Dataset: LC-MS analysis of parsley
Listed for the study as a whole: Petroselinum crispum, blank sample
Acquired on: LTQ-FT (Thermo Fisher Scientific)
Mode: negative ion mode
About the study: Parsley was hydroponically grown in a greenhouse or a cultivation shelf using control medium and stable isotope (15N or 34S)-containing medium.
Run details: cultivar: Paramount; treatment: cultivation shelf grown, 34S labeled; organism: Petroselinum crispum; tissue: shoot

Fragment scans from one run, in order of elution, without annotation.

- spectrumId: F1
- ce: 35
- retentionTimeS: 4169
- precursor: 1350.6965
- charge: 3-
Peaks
777.8007   1.00, 1303.0326   0.41, 807.3982   0.32, 1305.8230   0.11

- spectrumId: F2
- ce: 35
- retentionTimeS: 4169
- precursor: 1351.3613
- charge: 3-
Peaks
1508.8188   1.00, 1244.5393   0.63, 1221.5319   0.44, 1182.7537   0.33, 963.4669   0.29

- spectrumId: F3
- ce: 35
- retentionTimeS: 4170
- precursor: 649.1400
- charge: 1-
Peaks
606.2561   1.00, 595.5053   0.76, 596.4269   0.46, 613.2113   0.44, 603.6824   0.24, 632.3571   0.23,
614.1430   0.19, 604.4471   0.13, 618.3826   0.12, 566.0574   0.09

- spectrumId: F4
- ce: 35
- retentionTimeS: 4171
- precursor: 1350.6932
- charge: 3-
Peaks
1002.2546   1.00, 1234.4109   0.17

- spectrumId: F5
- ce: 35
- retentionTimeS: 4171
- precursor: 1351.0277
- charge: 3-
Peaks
1182.3318   1.00, 438.1942   0.20, 878.2013   0.16, 1289.1450   0.12, 1332.8459   0.10

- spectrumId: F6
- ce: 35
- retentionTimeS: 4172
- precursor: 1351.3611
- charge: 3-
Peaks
1332.9563   1.00, 1300.0792   0.97

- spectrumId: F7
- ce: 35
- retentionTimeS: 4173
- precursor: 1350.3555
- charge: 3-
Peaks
1311.8323   1.00, 545.6437   0.89, 1331.8911   0.81, 1169.7452   0.73, 795.4921   0.25, 923.6754   0.24

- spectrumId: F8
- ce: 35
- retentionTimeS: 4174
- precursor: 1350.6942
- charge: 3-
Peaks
1332.0076   1.00, 559.4407   0.46, 415.0505   0.30

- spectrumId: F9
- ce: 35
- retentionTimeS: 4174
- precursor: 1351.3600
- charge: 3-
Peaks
620.9258   1.00, 965.0845   0.65, 1088.7014   0.23

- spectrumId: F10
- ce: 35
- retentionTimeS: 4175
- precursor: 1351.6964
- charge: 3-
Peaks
1316.3387   1.00, 1322.0034   0.87, 1298.2340   0.69, 1290.4851   0.44

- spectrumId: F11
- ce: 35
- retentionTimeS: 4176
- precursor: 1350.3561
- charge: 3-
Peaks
1305.6200   1.00

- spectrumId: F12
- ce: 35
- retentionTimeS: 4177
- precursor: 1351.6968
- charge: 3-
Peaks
1327.2803   1.00, 1291.9226   0.17, 1183.0094   0.15

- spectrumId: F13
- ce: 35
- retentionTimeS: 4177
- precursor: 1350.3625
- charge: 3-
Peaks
1331.8546   1.00, 921.2224   0.93

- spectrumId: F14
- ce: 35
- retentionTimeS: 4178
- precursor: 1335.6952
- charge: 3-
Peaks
1310.5405   1.00, 1305.8419   0.26, 1320.5571   0.25, 1300.6963   0.22, 1296.0630   0.11, 1314.6835   0.09,
1319.2589   0.07, 1308.6520   0.05, 1304.3955   0.03, 1280.1704   0.03

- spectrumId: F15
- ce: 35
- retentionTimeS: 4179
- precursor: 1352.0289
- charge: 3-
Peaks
1331.3745   1.00, 1093.3048   1.00, 832.4295   0.62, 1307.8876   0.58, 1257.4680   0.46, 1320.8792   0.29

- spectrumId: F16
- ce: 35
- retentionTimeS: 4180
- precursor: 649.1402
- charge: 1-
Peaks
605.2592   1.00, 595.4540   0.24, 613.1866   0.08, 603.3982   0.08, 631.4047   0.06, 397.2429   0.03,
617.3675   0.03, 501.0347   0.02, 561.0764   0.02, 569.7112   0.02

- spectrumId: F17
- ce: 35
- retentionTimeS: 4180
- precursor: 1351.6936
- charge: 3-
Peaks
1656.9518   1.00, 1761.4288   0.44, 1326.3773   0.31, 1333.6372   0.31, 402.4194   0.25

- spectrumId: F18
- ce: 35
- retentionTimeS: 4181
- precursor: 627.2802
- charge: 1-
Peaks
595.3517   1.00, 551.5004   0.10, 504.3539   0.06

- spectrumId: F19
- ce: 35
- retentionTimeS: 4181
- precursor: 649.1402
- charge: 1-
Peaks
606.2836   1.00, 595.3887   0.43, 613.1718   0.24, 596.5528   0.23, 604.0054   0.20, 604.8887   0.18,
617.8430   0.13, 603.2532   0.12, 633.7441   0.08, 460.2235   0.07

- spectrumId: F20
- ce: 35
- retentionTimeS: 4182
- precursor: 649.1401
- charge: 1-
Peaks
605.2676   1.00, 595.4108   0.20, 613.0432   0.06, 604.4362   0.05, 617.5280   0.05, 516.5483   0.03,
526.5267   0.03, 616.8779   0.03, 631.0375   0.02, 471.3316   0.02

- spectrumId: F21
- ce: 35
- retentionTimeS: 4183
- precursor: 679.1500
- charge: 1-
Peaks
635.2549   1.00

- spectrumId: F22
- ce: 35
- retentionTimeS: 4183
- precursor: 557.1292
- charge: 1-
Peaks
514.1421   1.00, 513.1020   0.07, 539.8528   0.02

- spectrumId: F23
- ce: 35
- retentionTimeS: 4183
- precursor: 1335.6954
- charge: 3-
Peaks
1310.5066   1.00, 1305.8071   0.28, 1311.1869   0.18, 1315.3011   0.16, 1320.6404   0.15, 1300.6034   0.12,
1306.4407   0.11, 1295.9984   0.10, 1304.6626   0.09, 1314.3979   0.08

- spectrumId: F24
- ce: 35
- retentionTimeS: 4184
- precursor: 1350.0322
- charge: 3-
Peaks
1329.7598   1.00, 807.6830   0.35

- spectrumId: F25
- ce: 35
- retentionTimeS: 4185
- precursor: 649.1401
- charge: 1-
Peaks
605.2871   1.00, 613.2330   0.16, 595.5117   0.11, 602.4183   0.06, 587.0502   0.05, 631.7449   0.04,
564.9639   0.04, 631.0045   0.03, 587.6865   0.03, 589.4863   0.03

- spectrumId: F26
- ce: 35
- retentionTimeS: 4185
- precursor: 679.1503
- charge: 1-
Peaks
635.1921   1.00, 437.3856   0.03, 661.7166   0.03, 454.4087   0.03, 519.0596   0.03, 633.4759   0.02,
579.0029   0.02, 491.8433   0.02

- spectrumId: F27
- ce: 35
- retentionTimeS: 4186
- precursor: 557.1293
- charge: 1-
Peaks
514.2143   1.00, 540.4152   0.07, 522.2955   0.04, 470.3978   0.04, 349.2197   0.03, 494.4362   0.03,
343.3548   0.02, 397.2590   0.02

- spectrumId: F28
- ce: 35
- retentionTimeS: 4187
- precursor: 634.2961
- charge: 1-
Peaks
272.1569   1.00, 254.1244   0.35, 361.3126   0.28, 616.3949   0.13, 209.9543   0.07, 299.1711   0.06,
615.5645   0.05, 179.1546   0.04, 588.1347   0.03, 533.4460   0.02

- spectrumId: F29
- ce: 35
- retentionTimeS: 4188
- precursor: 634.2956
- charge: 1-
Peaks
272.1642   1.00, 254.0313   0.28, 361.2649   0.20, 616.3547   0.10, 308.0655   0.05, 179.0234   0.04,
602.4149   0.04, 210.2034   0.03, 593.1558   0.03, 489.4135   0.02

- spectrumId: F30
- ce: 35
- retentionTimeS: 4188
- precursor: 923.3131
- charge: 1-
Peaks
727.2934   1.00, 781.4318   0.13, 905.2316   0.12, 875.2875   0.11, 551.1901   0.03, 683.2272   0.03,
501.3248   0.02, 699.3780   0.02, 879.2077   0.02, 747.0167   0.02

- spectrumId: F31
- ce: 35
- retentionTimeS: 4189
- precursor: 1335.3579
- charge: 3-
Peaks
1310.5763   1.00, 1305.7971   0.26, 1320.5798   0.25, 1300.4580   0.21, 1314.9491   0.18, 1295.8674   0.11,
1314.2124   0.10, 1304.5234   0.08, 1296.5275   0.03, 1286.0603   0.03

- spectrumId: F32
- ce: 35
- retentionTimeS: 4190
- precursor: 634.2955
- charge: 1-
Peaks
272.1774   1.00, 254.1112   0.23, 361.3657   0.13, 615.5550   0.05, 616.4437   0.05, 210.1081   0.04,
594.1944   0.03, 559.2330   0.02, 505.2728   0.02, 320.3339   0.02

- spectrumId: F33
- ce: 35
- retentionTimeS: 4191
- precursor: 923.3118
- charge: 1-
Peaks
727.2490   1.00, 875.3373   0.11, 905.2420   0.10, 781.2088   0.09, 887.2684   0.04, 879.2603   0.02,
884.6076   0.02, 551.3332   0.02, 532.9977   0.02

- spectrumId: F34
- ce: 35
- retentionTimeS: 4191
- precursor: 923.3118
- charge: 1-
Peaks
728.3370   1.00, 727.4739   0.63, 726.6818   0.30, 782.3926   0.21, 906.1559   0.12, 876.2356   0.11,
866.7643   0.08, 552.2651   0.08, 725.4354   0.06, 710.1961   0.04

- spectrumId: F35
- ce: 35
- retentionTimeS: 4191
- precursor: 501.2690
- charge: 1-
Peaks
207.1196   1.00, 455.1919   0.66, 456.8877   0.08, 237.1984   0.08, 437.2061   0.07, 403.9488   0.05,
246.7534   0.04, 265.0619   0.04, 160.9700   0.04, 379.3046   0.04

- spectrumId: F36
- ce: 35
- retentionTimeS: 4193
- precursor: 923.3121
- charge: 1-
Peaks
727.3508   1.00, 905.1859   0.12, 725.2978   0.07, 781.2677   0.06, 875.3836   0.05, 533.3659   0.04,
741.4659   0.03, 709.2295   0.02

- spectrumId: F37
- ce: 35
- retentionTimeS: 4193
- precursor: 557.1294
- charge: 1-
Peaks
513.1885   1.00, 539.2477   0.08, 471.3290   0.08, 348.9603   0.04, 325.2108   0.03

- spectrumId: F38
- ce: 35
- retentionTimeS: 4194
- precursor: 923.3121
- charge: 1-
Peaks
727.1920   1.00, 728.2425   0.87, 905.1713   0.11, 906.0856   0.11, 781.1452   0.08, 782.3785   0.07,
876.3582   0.04, 327.0590   0.03, 390.0186   0.03, 552.2946   0.03

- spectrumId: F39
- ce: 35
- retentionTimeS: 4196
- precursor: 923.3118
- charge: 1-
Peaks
728.3684   1.00, 727.2267   0.90, 904.9767   0.12, 906.2737   0.09, 782.2841   0.08, 876.2628   0.07,
875.1953   0.06, 781.1907   0.04, 502.2360   0.03, 499.5507   0.03

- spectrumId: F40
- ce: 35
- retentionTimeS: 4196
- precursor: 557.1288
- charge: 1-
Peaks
513.1803   1.00, 471.1096   0.07, 511.1861   0.04

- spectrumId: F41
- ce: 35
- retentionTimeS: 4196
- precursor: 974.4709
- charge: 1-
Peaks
308.1626   1.00, 956.5910   0.15, 272.2664   0.14, 290.2134   0.13, 894.4939   0.05, 797.8110   0.04,
746.7216   0.04, 868.7035   0.03, 930.5427   0.02, 955.2553   0.02

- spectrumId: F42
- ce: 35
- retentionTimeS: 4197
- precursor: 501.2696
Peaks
207.1484   1.00, 455.0277   0.81, 437.3134   0.22, 229.2637   0.19, 483.1365   0.18, 458.2794   0.15,
324.8469   0.11, 456.1733   0.11, 465.3309   0.10, 459.5259   0.08

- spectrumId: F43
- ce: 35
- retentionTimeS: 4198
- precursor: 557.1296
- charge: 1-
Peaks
513.1234   1.00, 471.2712   0.07, 539.3526   0.03, 304.3490   0.02, 349.0601   0.02

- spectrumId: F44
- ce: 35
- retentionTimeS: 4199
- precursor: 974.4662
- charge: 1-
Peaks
308.2240   1.00, 956.2683   0.32, 721.4324   0.10, 884.7649   0.09, 289.9374   0.09, 305.9720   0.08,
632.6109   0.08, 617.5199   0.08, 911.8424   0.08, 861.9237   0.07

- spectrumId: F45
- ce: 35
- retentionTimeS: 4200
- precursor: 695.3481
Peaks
649.2742   1.00, 631.1503   0.25, 651.0925   0.22, 668.6095   0.13, 610.8406   0.09, 653.7464   0.08,
401.2166   0.08, 612.8515   0.08, 632.7608   0.07, 493.6885   0.05

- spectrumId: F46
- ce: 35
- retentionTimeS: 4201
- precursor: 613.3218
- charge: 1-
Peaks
595.5089   1.00, 569.0494   0.09, 211.2065   0.06, 253.2615   0.05, 431.2410   0.04, 317.0417   0.04,
447.3663   0.04, 339.2521   0.04, 551.2540   0.03, 567.2268   0.03

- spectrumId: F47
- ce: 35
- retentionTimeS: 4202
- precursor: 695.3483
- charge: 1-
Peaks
649.2482   1.00, 653.5460   0.20, 630.9692   0.13, 659.6496   0.12, 590.9762   0.11, 651.3907   0.11,
612.9926   0.10, 621.4765   0.09, 657.3486   0.09, 593.5883   0.06

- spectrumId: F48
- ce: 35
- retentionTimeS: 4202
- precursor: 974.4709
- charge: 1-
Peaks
308.1052   1.00, 956.4626   0.64, 845.3687   0.31, 289.9086   0.18, 952.0340   0.09, 906.5975   0.06,
912.7336   0.05, 856.6368   0.05, 790.4653   0.05, 697.3329   0.05

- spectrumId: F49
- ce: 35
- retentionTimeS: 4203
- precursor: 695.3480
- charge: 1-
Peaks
649.2820   1.00, 631.2400   0.36, 677.4089   0.12, 416.2789   0.06, 651.3389   0.05, 397.2579   0.04,
653.4986   0.04, 513.1656   0.03, 607.7261   0.03, 627.1154   0.03

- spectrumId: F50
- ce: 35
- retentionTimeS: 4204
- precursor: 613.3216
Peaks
595.3157   1.00, 569.4407   0.11, 447.2673   0.05, 211.1008   0.05, 243.1806   0.04, 554.5453   0.03,
359.2551   0.03, 415.2294   0.03, 566.7111   0.03, 183.2360   0.02

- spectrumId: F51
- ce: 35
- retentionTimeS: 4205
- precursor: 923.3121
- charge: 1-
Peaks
728.3853   1.00, 729.3099   0.63, 727.1487   0.23, 906.2337   0.20, 727.7695   0.14, 781.8905   0.08,
877.3163   0.07, 907.1975   0.05, 876.3480   0.04, 882.4153   0.03

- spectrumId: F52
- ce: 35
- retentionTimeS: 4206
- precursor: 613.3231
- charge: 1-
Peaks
595.3754   1.00, 569.4429   0.14, 447.2739   0.11, 449.3977   0.04, 211.1961   0.03, 377.3942   0.03,
329.3231   0.03, 523.1729   0.03

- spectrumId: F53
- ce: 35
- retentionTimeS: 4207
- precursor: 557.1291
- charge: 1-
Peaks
514.0475   1.00, 515.0543   0.06, 349.3287   0.06, 477.8220   0.05, 539.1259   0.03, 490.4016   0.03,
486.5553   0.03, 462.0744   0.03, 420.5126   0.03, 239.0860   0.02

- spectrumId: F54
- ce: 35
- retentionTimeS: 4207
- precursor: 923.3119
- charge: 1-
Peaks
729.3501   1.00, 728.2621   0.48, 727.3784   0.35, 907.0649   0.29, 783.0772   0.08, 877.0919   0.06,
907.7507   0.06, 411.2052   0.05, 433.3813   0.04, 479.4557   0.04

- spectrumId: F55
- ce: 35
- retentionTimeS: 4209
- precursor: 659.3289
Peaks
613.2781   1.00, 627.2320   0.91, 615.3248   0.76, 595.3751   0.66, 583.3766   0.42, 603.5891   0.40,
641.3984   0.32, 616.0442   0.31, 571.0982   0.22, 492.0410   0.21

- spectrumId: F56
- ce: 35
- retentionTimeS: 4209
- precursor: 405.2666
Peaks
359.2998   1.00, 341.3994   0.22, 387.4132   0.13, 247.2389   0.04, 361.3656   0.03, 325.3760   0.03

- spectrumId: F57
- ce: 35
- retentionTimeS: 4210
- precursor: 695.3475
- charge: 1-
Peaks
650.1506   1.00, 641.9537   0.20, 678.2345   0.15, 550.1072   0.11, 254.1948   0.10, 635.5157   0.10,
581.9111   0.09, 636.6645   0.08, 637.3702   0.08, 652.1792   0.08

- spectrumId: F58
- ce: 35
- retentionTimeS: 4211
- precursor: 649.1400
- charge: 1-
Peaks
606.3922   1.00, 397.2425   0.68, 605.6693   0.32, 604.3502   0.31, 614.4037   0.24, 587.6860   0.24,
631.4352   0.14, 415.2161   0.14, 595.4915   0.14, 305.2173   0.13

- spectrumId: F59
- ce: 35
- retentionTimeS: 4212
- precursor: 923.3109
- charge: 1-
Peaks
728.3052   1.00, 729.3265   0.74, 727.3250   0.17, 906.5620   0.15, 782.3086   0.07, 877.3684   0.06,
534.4977   0.06, 552.8349   0.05, 876.6049   0.04, 725.9213   0.04

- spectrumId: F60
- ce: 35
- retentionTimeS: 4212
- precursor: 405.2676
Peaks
359.3260   1.00, 341.3417   0.24, 387.2854   0.13, 343.0919   0.03, 361.2578   0.03

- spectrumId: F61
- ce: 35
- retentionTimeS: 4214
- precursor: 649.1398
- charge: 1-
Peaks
606.3648   1.00, 473.5147   0.19, 397.0711   0.18, 631.3383   0.18, 587.6199   0.18, 474.5286   0.10,
604.3499   0.09, 596.7454   0.08, 632.1316   0.08, 588.3167   0.06

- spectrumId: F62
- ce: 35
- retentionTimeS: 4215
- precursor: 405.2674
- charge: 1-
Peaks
359.3188   1.00, 341.3730   0.30, 387.3426   0.04, 332.2122   0.02, 361.3896   0.02, 304.8824   0.02,
313.2343   0.02

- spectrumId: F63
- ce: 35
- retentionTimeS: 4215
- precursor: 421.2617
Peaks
357.2755   1.00, 403.1554   0.79, 339.3708   0.53, 374.8791   0.45, 377.0698   0.45, 325.2576   0.33,
287.2634   0.20, 283.1567   0.18, 242.2782   0.17, 377.8685   0.14

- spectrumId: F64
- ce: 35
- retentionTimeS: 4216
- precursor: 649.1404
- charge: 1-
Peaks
605.2745   1.00, 272.2121   0.09, 587.5989   0.06, 397.2836   0.05, 473.2638   0.05, 564.9415   0.05,
514.5293   0.04, 586.6923   0.04, 375.2712   0.04, 613.1599   0.03

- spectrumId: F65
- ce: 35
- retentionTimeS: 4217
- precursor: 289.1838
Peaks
271.1797   1.00, 273.0842   0.03, 245.0600   0.02

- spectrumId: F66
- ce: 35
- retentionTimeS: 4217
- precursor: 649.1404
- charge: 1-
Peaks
606.3568   1.00, 397.1430   0.76, 473.4941   0.73, 631.3898   0.72, 605.6988   0.47, 587.5999   0.29,
415.3165   0.24, 595.4227   0.24, 632.4583   0.23, 337.1860   0.20

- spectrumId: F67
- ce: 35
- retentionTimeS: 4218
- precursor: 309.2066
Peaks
291.2992   1.00, 183.1143   0.30, 209.1657   0.17, 273.2167   0.11, 239.2297   0.09, 229.2350   0.08,
265.0908   0.05, 221.2040   0.04, 263.2139   0.04, 191.1531   0.03

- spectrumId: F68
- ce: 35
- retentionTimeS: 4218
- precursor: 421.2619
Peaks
357.3689   1.00, 339.3752   0.65, 374.9590   0.55, 403.3097   0.50, 377.0394   0.33, 340.2247   0.12,
337.9618   0.11, 331.3856   0.08, 153.0217   0.08, 347.3365   0.07

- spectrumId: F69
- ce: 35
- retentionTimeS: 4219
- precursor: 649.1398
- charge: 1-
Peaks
605.3572   1.00, 272.2881   0.12, 631.2648   0.08, 587.6920   0.08, 603.4509   0.06, 473.1989   0.05,
595.3891   0.04, 375.2850   0.04, 492.7045   0.04, 631.9459   0.03

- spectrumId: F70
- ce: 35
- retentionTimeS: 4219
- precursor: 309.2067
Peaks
291.2324   1.00, 183.1447   0.50, 239.2144   0.20, 209.1693   0.16, 273.2350   0.11, 221.0931   0.05,
195.2492   0.04, 247.2761   0.04, 265.2367   0.04

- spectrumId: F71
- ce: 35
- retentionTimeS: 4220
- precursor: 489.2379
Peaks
324.2864   1.00, 355.1453   0.13, 151.9951   0.13, 443.1103   0.11, 461.3522   0.07, 190.0507   0.05,
471.2663   0.05, 381.2653   0.04, 454.3630   0.04, 405.0294   0.04

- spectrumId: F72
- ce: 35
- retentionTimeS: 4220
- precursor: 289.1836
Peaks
271.2266   1.00, 273.2441   0.03

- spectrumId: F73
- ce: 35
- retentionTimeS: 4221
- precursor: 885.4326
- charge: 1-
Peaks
741.3242   1.00, 839.0777   0.77, 734.8017   0.74, 652.4017   0.61, 867.7306   0.54, 848.1591   0.51,
752.8665   0.47, 604.4404   0.44, 555.5344   0.43, 639.3768   0.43

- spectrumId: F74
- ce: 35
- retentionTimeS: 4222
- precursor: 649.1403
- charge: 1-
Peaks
605.3619   1.00, 272.1136   0.11, 613.1597   0.04, 631.5926   0.03, 511.6946   0.03, 397.2395   0.03,
592.6107   0.02, 272.8751   0.02, 564.8356   0.02, 431.0995   0.02

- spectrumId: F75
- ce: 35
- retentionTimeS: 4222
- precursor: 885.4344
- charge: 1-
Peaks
855.6274   1.00, 511.1355   0.53, 553.3177   0.48, 827.9944   0.46, 840.9588   0.44, 693.3936   0.43,
810.3687   0.40, 751.1330   0.34, 713.3840   0.29, 611.3333   0.28

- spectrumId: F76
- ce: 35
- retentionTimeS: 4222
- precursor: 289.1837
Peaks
271.1786   1.00

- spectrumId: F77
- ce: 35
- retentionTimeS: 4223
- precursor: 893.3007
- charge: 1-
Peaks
875.4481   1.00, 845.2515   0.78, 697.3436   0.52, 751.3781   0.27, 717.3765   0.21, 857.3182   0.19,
699.1104   0.13, 874.7039   0.12, 537.0242   0.12, 810.9252   0.09

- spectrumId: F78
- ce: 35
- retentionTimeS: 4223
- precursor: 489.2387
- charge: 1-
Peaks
324.2515   1.00, 355.2971   0.13, 152.1056   0.11, 471.2734   0.08, 461.4875   0.07, 443.2589   0.06,
190.0258   0.04, 445.0948   0.03, 454.2266   0.03, 423.4406   0.03

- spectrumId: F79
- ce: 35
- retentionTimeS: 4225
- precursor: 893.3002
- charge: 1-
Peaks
875.3748   1.00, 697.2814   0.52, 845.2995   0.38, 717.3708   0.33, 747.3847   0.23, 751.1647   0.20,
857.5296   0.11, 681.3599   0.09, 341.0976   0.08, 519.2223   0.08

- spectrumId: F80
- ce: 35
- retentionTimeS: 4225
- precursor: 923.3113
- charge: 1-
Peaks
727.2116   1.00, 904.8853   0.12, 503.3829   0.07, 727.8682   0.07, 875.2534   0.04, 878.5783   0.03,
887.4084   0.03, 515.0860   0.03, 914.7869   0.03, 397.9337   0.02

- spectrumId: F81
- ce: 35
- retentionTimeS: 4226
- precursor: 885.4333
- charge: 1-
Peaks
841.1951   1.00, 870.4612   0.75, 733.5954   0.75, 849.4965   0.50, 652.3782   0.38, 835.2488   0.36,
755.7202   0.36, 867.4048   0.34, 603.2980   0.34, 801.6019   0.28

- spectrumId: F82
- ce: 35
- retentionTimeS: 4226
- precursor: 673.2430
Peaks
387.1000   1.00, 655.2620   0.39, 343.2042   0.34, 597.2385   0.21, 510.0983   0.14, 311.0617   0.13,
593.4023   0.13, 629.2858   0.09, 637.1141   0.09, 641.1971   0.09

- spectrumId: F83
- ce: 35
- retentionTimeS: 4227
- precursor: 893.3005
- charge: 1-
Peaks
875.2200   1.00, 697.3297   0.52, 845.2611   0.46, 717.3024   0.44, 751.4030   0.19, 519.3276   0.11,
696.4150   0.10, 857.1337   0.10, 339.2090   0.09, 698.6564   0.08

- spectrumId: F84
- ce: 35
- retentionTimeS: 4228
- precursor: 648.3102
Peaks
272.0726   1.00, 375.3566   0.27, 254.1569   0.18, 602.1658   0.07, 308.3046   0.06, 629.9947   0.04,
464.3575   0.04, 563.0820   0.03, 192.7862   0.02, 606.2396   0.02

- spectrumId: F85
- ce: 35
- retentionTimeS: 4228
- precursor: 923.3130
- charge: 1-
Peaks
727.3334   1.00, 905.4016   0.08, 813.5453   0.07, 551.3573   0.06, 789.5530   0.05, 563.3428   0.04,
875.3766   0.03, 835.8182   0.03, 699.2221   0.03, 533.0276   0.03

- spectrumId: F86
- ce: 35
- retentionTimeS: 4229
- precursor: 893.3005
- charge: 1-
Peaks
876.2599   1.00, 697.1799   0.60, 846.3950   0.58, 875.2947   0.40, 748.1783   0.36, 718.3668   0.33,
698.4355   0.32, 751.2825   0.32, 845.6171   0.31, 717.3394   0.31

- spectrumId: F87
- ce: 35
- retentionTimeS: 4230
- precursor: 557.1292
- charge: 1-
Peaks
513.2335   1.00, 471.2498   0.05, 539.4457   0.04

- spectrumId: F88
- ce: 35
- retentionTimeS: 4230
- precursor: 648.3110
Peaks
272.0968   1.00, 375.2688   0.20, 254.0616   0.19, 210.1652   0.05, 630.0897   0.03, 308.1211   0.03,
588.4467   0.03

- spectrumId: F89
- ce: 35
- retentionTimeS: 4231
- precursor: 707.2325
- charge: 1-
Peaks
471.2261   1.00, 539.2603   0.54, 663.3486   0.35, 495.2492   0.20, 513.2115   0.12, 427.3759   0.08,
453.2550   0.07, 538.5701   0.07, 660.9472   0.07, 312.1813   0.06

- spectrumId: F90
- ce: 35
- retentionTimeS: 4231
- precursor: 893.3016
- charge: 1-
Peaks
876.3454   1.00, 846.3291   0.71, 875.3831   0.60, 696.9694   0.36, 845.4008   0.32, 751.3293   0.28,
717.3263   0.26, 718.4089   0.22, 698.4387   0.18, 752.2347   0.15

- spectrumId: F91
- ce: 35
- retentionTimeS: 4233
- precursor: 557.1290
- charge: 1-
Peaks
513.1935   1.00, 349.2772   0.05, 471.0073   0.04

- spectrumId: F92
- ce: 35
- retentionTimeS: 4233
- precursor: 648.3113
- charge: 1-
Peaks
605.2178   1.00, 272.0807   0.37, 273.0877   0.12, 375.3514   0.07, 376.3822   0.05, 254.1000   0.05,
603.1675   0.04, 520.0801   0.02

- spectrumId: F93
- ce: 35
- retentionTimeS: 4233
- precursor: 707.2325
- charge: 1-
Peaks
471.2179   1.00, 663.4079   0.38, 539.1439   0.36, 513.1915   0.29, 495.1718   0.25, 689.2957   0.12,
307.1255   0.06, 627.1398   0.05, 631.3928   0.05, 507.3062   0.04

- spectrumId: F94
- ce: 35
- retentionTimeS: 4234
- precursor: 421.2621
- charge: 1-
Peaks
357.2934   1.00, 375.1362   0.45, 325.2422   0.43, 402.6892   0.15, 341.2332   0.13, 403.3390   0.11,
377.2140   0.10, 347.2878   0.08, 385.2935   0.07, 184.9418   0.07

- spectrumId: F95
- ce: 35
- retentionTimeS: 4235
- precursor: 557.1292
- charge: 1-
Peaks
513.2900   1.00, 538.8317   0.06, 471.2017   0.03, 485.4703   0.02, 379.3269   0.02, 395.1553   0.02

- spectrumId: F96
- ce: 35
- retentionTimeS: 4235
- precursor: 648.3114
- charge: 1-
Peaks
605.2373   1.00, 272.0411   0.47, 273.1965   0.16, 376.3184   0.08, 254.1022   0.06, 375.2941   0.06,
631.3742   0.03, 595.4882   0.03, 397.1439   0.02, 308.1773   0.02

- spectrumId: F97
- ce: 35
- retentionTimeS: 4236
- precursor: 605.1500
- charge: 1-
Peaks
269.0382   1.00, 563.2232   0.72, 545.2959   0.47, 473.3090   0.33, 443.2264   0.07, 311.1552   0.05,
587.3969   0.03

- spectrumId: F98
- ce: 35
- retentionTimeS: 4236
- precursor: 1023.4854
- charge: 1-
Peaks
935.1167   1.00, 739.3560   0.36, 714.5051   0.36, 888.0170   0.26, 1005.5996   0.24, 659.2383   0.20,
870.2478   0.19, 754.3589   0.17, 969.7119   0.15, 329.3429   0.11

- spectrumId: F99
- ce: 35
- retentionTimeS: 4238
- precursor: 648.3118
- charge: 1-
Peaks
605.2612   1.00, 272.0688   0.48, 273.0917   0.18, 376.3156   0.09, 375.2512   0.07, 603.3293   0.05,
254.1374   0.04, 255.1587   0.03, 308.1043   0.03, 617.0891   0.03

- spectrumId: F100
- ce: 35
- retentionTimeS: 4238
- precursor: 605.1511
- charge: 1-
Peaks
269.0608   1.00, 563.1821   0.72, 473.2499   0.33, 545.2737   0.33, 443.2634   0.07, 455.2441   0.03,
587.2688   0.03, 561.4127   0.03, 560.4218   0.02
